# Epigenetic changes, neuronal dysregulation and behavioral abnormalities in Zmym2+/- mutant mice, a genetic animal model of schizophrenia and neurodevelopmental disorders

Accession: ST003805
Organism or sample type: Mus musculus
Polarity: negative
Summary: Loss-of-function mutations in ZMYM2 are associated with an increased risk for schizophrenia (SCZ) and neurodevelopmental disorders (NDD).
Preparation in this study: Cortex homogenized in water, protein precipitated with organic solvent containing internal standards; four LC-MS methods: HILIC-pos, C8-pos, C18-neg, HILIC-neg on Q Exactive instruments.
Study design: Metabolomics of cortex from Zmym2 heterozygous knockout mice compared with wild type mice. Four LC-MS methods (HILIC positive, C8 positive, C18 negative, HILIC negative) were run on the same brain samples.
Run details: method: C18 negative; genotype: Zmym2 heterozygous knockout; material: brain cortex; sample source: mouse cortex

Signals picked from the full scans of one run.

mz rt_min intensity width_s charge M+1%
570.829 0.65 7.5e5 4 - -
638.816 0.65 3.5e5 4 - -
278.949 0.65 2.8e6 4 1 7
682.782 0.65 1.7e6 4 1 15
666.808 0.65 1.5e6 4 1 13
836.689 0.65 1.3e6 3 - -
766.743 0.65 1.2e6 4 1 17
750.769 0.65 1.1e6 4 1 13
528.874 0.65 8.4e5 3 - -
734.795 0.65 7.5e5 4 - -
838.688 0.65 7.0e5 4 - -
596.862 0.65 5.1e5 3 - -
514.859 0.66 3.0e6 4 1 8
752.728 0.66 2.9e6 4 1 14
598.820 0.66 2.7e6 4 1 10
446.872 0.66 2.4e6 3 1 9
430.898 0.66 1.9e6 4 1 8
346.937 0.66 1.9e6 4 - -
130.957 0.66 1.7e6 3 - -
544.849 0.66 8.8e5 3 - -
612.836 0.66 7.8e5 3 - -
376.926 0.66 6.9e5 3 - -
834.731 0.66 6.3e5 4 - -
696.797 0.66 5.3e5 3 - -
444.914 0.66 4.6e5 3 - -
798.691 0.66 4.6e5 3 - -
512.901 0.66 4.3e5 3 - -
764.786 0.66 4.1e5 2 - -
653.794 0.66 3.6e5 4 - -
768.702 0.66 2.3e6 3 1 13
700.714 0.66 2.1e6 3 1 11
698.755 0.66 1.5e6 3 1 12
194.988 0.66 1.0e6 4 - -
628.810 0.66 6.3e5 3 - -
380.882 0.66 6.3e5 3 - -
784.716 0.66 5.4e5 3 - -
560.823 0.66 5.2e5 2 - -
476.861 0.66 4.5e5 3 - -
292.965 0.66 4.5e5 4 - -
604.775 0.66 3.9e5 4 - -
